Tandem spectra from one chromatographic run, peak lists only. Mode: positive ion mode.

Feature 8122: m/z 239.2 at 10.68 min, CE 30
strong (>30%): 222.0
medium (5-30%): 73.7 113.0 62.6 119.1 206.3 62.6 165.9 65.2 58.9 107.2 59.8 67.6

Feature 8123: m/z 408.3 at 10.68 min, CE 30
strong (>30%): 222.0 222.0 301.5 63.3 66.2 68.6 56.5 154.8
medium (5-30%): 63.3 65.8 142.3 63.3 127.0 68.5 71.8 226.8 60.3 58.6

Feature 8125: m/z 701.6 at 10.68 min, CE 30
strong (>30%): 224.6 184.2 74.1 189.7 88.5 495.7 60.4 84.4 77.4 102.1 237.0 193.9 327.1 57.8 589.0 499.0 154.8 185.4

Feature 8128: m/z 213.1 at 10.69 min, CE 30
strong (>30%): 68.2 71.1 62.9 68.1 92.1 52.8 88.4 159.7 65.5 80.1 77.3 83.7 92.8 163.3 141.1

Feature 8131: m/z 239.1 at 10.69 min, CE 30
strong (>30%): 224.8 68.1 68.1 73.8 187.8 102.1 74.1 113.2 211.7 86.8 93.4 119.4 51.6 71.0 123.8 219.0 63.5
medium (5-30%): 111.9

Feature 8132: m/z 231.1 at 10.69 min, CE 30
strong (>30%): 224.9 196.9 74.3 65.4 125.1
medium (5-30%): 59.0 180.0

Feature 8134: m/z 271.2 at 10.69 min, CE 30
strong (>30%): 224.9 218.6 148.8 201.7 122.5 255.6 62.7 190.5 82.1 213.1 69.6 206.6 259.8 260.4 59.1 123.7 86.7 126.1

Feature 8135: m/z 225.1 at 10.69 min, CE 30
strong (>30%): 224.9 139.9 123.9 108.4 53.5 50.9 66.4 68.6 200.6 83.2 58.7 70.0 83.1

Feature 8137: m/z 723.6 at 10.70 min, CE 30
strong (>30%): 225.4 301.5 250.0 443.0 68.2 686.4 99.5 95.4 62.9 252.0 69.2 74.0 379.6 62.8 50.9 105.5 252.8
medium (5-30%): 83.7

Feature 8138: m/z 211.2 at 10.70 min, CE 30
strong (>30%): 68.0 60.4 97.4 156.8 68.1 70.9 70.9 100.1 62.9 125.3 62.8 138.1 80.7 140.6 52.4 65.0

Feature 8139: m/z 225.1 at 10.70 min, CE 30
strong (>30%): 222.8 222.8 70.9 70.9 128.2 84.3 62.8 77.2 77.7 62.9 97.2 55.7 75.3 74.0 65.4 75.5 191.6 60.5

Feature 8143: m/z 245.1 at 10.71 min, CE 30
strong (>30%): 225.7 68.1 93.4 80.7 66.7 168.0 107.4 89.8 63.0 210.7 54.9 58.1 61.9 65.4 65.3 66.4

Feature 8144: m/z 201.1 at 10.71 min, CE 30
strong (>30%): 72.0 62.8 65.4 66.4 74.0 68.1 65.4 102.1 164.3 60.5 70.9 188.3 60.4 53.0 63.0 97.3 109.5 58.7

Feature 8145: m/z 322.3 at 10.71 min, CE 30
strong (>30%): 222.6 301.5
medium (5-30%): 77.2 70.9 68.1 62.9 57.6 130.8 65.4 112.4 84.3 56.5 171.0 56.8 222.5 62.8 113.2 76.0

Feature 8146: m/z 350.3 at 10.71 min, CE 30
strong (>30%): 222.0 221.9 301.5 75.0 88.7 73.2 82.8 113.2 176.1 60.5 65.2 120.8 85.3 65.2 71.9 67.6 57.9 113.8

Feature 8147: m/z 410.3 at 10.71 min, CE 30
strong (>30%): 221.9 301.5
medium (5-30%): 222.0 65.5 97.6 221.9 73.5 109.0 149.1 50.1 66.1 65.9 81.6 68.7 113.6 101.9 229.4 367.7

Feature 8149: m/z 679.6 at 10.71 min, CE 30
strong (>30%): 221.3
medium (5-30%): 301.5 68.2 65.5 563.3 65.5 95.3 56.2 65.5 54.4 71.1 74.2 140.6 182.4 53.5 79.6 165.1 69.1

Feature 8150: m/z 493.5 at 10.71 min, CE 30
strong (>30%): 301.5 301.5 68.1 138.1 340.6 321.9 68.1 107.3 179.4 274.0 131.0 197.3 62.9 256.1 224.5 65.4 68.1 406.3

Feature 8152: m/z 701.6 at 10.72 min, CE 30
strong (>30%): 221.5 221.5 301.5 302.6 693.9 597.9 88.5 156.1 80.7 533.7 94.6 151.1 77.4 111.9 62.9 72.2 72.7 249.1

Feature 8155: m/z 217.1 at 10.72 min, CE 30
strong (>30%): 84.6 68.2 74.0 68.3 74.2 71.0 55.4 55.6 71.1 62.8 65.4 77.4 149.1

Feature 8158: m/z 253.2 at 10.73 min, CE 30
strong (>30%): 222.6
medium (5-30%): 65.4 74.1 106.7 77.3 68.1 78.4 165.7 68.1 151.1 108.6 150.1 64.8 52.5 86.0 104.9 142.0 55.1

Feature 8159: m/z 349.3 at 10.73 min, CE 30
strong (>30%): 222.6 222.6 265.1 253.7 205.0 63.4 86.7 183.0 85.3 150.6 127.5 179.0 103.5
medium (5-30%): 225.1 282.6 165.7 66.0 209.1

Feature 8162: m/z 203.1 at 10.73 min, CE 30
strong (>30%): 195.4 97.9 71.0 87.0 161.0 60.5 62.9 68.1 62.9 65.4 52.1 114.4 161.8

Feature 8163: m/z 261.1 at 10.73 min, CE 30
strong (>30%): 225.6 225.6 139.4 134.1 68.1 65.3 77.1 60.2 68.1 181.5 243.8 77.3 84.3 84.4 65.4 77.4 123.0 66.1

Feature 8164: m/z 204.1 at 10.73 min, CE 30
strong (>30%): 68.1 67.9 119.4 81.7 77.2 51.7 60.4 82.5 92.6 108.8 131.3 58.0 128.6 85.2 99.3 62.7

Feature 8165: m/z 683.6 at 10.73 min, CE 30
strong (>30%): 301.5 302.5 466.7 432.0 369.0 640.6 149.7 61.0 507.0 68.6 69.8 275.0 71.0 76.0 71.0 72.4 69.5 58.5

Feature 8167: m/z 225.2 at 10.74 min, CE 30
strong (>30%): 222.4 222.4 97.4 68.2
medium (5-30%): 52.5 50.9 77.4 148.7 151.6 74.7 54.0 63.0 65.5 54.6 58.2 120.0 59.7 50.4

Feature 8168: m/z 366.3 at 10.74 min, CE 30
strong (>30%): 222.8 71.0 129.2 88.5 60.5 248.7 100.9 115.3
medium (5-30%): 254.1 69.2 329.3 68.1 241.7 155.7 103.4 92.8 65.4 155.3

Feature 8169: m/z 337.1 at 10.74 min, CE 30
strong (>30%): 223.6 301.5 203.8 221.5
medium (5-30%): 67.9 314.6 108.6 133.5 80.6 248.3 51.1 163.0 151.8 91.8 57.0

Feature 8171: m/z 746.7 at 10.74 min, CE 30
strong (>30%): 301.5 66.9 194.1 734.3 156.6 312.1 508.8 266.5 56.5 729.4 168.5 437.5 91.5 152.3 59.6 63.4 74.7 54.4

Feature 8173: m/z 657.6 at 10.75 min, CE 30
strong (>30%): 221.7 221.7 301.5 65.5 409.0 77.4 56.6 71.1 322.4 85.8 401.6 216.9 207.6 105.6 93.0 87.6
medium (5-30%): 68.2 195.7

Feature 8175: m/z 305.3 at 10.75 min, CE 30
strong (>30%): 225.4 70.9 77.1 97.8 192.4 93.2 164.7 53.2 107.5

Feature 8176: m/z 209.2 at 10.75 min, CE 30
strong (>30%): 68.0 135.9 94.6 68.0 191.7 72.6 65.4 102.1 59.6 172.1 73.9 62.8 171.0 195.2 56.0 74.0 53.4 106.8

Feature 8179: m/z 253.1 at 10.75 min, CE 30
strong (>30%): 221.4 221.4 101.4 68.2 68.1 86.4 170.3 63.0
medium (5-30%): 71.0 77.3 77.3 165.2 80.3 185.6 224.2 114.9 139.7 117.3

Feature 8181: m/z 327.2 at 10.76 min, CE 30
strong (>30%): 80.7 80.7 84.4 65.4 70.9 314.0 97.0 77.2 57.1 80.7 211.7 157.9 107.5 60.4 126.2 108.9 65.7

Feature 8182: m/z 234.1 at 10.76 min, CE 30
strong (>30%): 221.6 221.6 77.3 74.0
medium (5-30%): 91.6 74.0 162.1 62.8 95.6 110.9 158.6 84.9 119.4 65.4 62.9

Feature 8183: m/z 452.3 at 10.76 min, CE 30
strong (>30%): 221.6 221.6 301.5
medium (5-30%): 118.4 63.5 182.4 114.1 410.7 53.3 71.8 72.0 408.1 65.3 53.6 81.4 364.3 144.1 134.2

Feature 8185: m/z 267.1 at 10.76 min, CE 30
strong (>30%): 225.7 193.9 71.0 102.1 76.2 191.2 89.4 242.9 65.5 74.2 54.7 163.3 162.2 140.6 60.5 67.7

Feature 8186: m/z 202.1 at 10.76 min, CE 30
strong (>30%): 103.6 74.1 107.6 68.2 105.3 62.7 138.1 94.5 56.1 179.4 65.4 60.7

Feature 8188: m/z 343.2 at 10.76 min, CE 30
strong (>30%): 225.2 68.0 225.2 308.4 146.4 213.3 132.3 83.0 65.4 164.2 68.1 244.3 65.3 83.1 340.9 62.8 70.7 78.7

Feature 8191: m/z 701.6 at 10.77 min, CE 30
strong (>30%): 225.3 225.3 301.5 68.1 68.1 56.7 366.8 314.8 96.5 129.2 139.5 96.5 103.7 77.1 70.9 284.1 65.4 59.9

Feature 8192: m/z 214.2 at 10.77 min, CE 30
strong (>30%): 65.5 172.1 158.0 66.2 122.8 80.9 125.4 81.5 63.0 119.0 71.2 72.1 110.5 54.3 106.8 55.9

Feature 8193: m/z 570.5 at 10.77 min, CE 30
strong (>30%): 301.5 64.6 55.5
medium (5-30%): 137.8 436.8 65.3 536.4 208.4 113.7 66.2 147.8

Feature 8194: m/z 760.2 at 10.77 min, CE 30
strong (>30%): 221.1 301.5
medium (5-30%): 368.2 71.1 680.9 60.6 719.5 53.5 297.3 74.8 141.6 71.8 596.0 107.7 62.9 229.5 496.8 53.8

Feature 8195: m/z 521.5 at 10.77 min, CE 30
strong (>30%): 221.1 301.5 221.1
medium (5-30%): 162.2 106.2 180.8 333.3 103.1 64.3 85.5 68.7 54.5 63.0 75.3 63.5 68.7 84.1 63.6

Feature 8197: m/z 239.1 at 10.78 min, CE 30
strong (>30%): 224.6 63.0 229.1 65.4 84.5 52.7 232.5 52.3 62.9 139.9 71.8 65.5 57.5 65.3
medium (5-30%): 52.4 146.9

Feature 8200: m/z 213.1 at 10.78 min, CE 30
strong (>30%): 84.5 71.0 65.4 65.3 99.5 78.2 65.3 171.8 62.8 90.5 84.2 65.2 166.3 52.6

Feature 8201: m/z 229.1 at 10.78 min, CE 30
strong (>30%): 224.8 224.8 78.0 65.9 69.7 61.0 63.3 76.3 73.7 83.2 171.2 125.4 58.1 56.0 57.1 57.2 51.4 177.7

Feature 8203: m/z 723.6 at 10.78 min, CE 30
strong (>30%): 224.8 77.3 200.0 66.3 53.5 124.1 65.2 83.2 424.2 52.3 62.8 61.9 178.6 52.8 142.1 74.4 63.1 346.9

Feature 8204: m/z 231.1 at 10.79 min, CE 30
strong (>30%): 223.9 223.9 179.9 224.6 58.7 62.9 57.2 79.7 65.4 68.8 78.4
medium (5-30%): 52.5

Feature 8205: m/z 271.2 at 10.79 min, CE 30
strong (>30%): 224.9 70.9 119.3 65.3 222.5 88.9 68.0 88.3 62.8 54.5 74.1
medium (5-30%): 51.9 51.4

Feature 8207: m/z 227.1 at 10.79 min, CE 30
strong (>30%): 224.9 72.4 85.2 225.1 195.5 63.4 68.6 63.4 66.0 188.2 94.4 53.7 71.6 99.7 68.7 60.9

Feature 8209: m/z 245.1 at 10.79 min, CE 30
strong (>30%): 225.4 109.0 156.5 68.0 68.1 71.0 68.0 51.2 74.1 56.5 174.9 80.8 170.0 74.0 60.5 166.9 87.8 115.3

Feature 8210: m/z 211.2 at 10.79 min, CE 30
strong (>30%): 144.5 81.0 65.4 190.2 74.0 71.9 128.0 132.5 65.3 59.0 84.4 93.5 79.3 82.2 65.4

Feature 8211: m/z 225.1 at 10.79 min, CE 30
strong (>30%): 224.9 209.9 58.1 62.8 63.8 181.4 56.3 107.1 191.0 225.2 143.6 147.1 58.6 52.2

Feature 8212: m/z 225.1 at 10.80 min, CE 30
strong (>30%): 222.8
medium (5-30%): 70.9 77.3 208.5 128.4 84.3 57.6 80.6 55.8 80.7 67.1 61.0

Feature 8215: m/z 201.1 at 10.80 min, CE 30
strong (>30%): 191.4 111.5 71.0 131.3 118.8 175.5 169.2 60.5 65.1 65.4 51.2

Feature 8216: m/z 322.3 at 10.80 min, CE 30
strong (>30%): 222.6
medium (5-30%): 81.7 77.4 112.0 104.3 285.9 74.2 171.0 52.9 128.4 50.9 124.9 101.4 65.5 126.3 149.2

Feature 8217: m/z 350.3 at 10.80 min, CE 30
strong (>30%): 222.0 301.5
medium (5-30%): 85.8 71.0 80.8 71.0 124.7 51.3 126.7 74.0 77.3 213.7 84.5 60.5 62.9

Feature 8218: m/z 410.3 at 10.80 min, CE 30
strong (>30%): 301.5 67.9 258.4 224.9 65.3 63.6 126.1 65.3 184.4 72.9 406.6 62.7 62.7 84.6 67.2 55.4 65.4 404.2

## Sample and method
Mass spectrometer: Thermo Q Exactive HF-X Orbitrap
Run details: method: reversed phase C30, polarity switching; run type: pooled QC; sec fraction: QC Pool; material: Blood (plasma); chromatography: Reversed phase; Thermo Accucore C30 (150 x 2.1 mm, 2.6 µm); sample source: Plasma VLDL Fraction
Data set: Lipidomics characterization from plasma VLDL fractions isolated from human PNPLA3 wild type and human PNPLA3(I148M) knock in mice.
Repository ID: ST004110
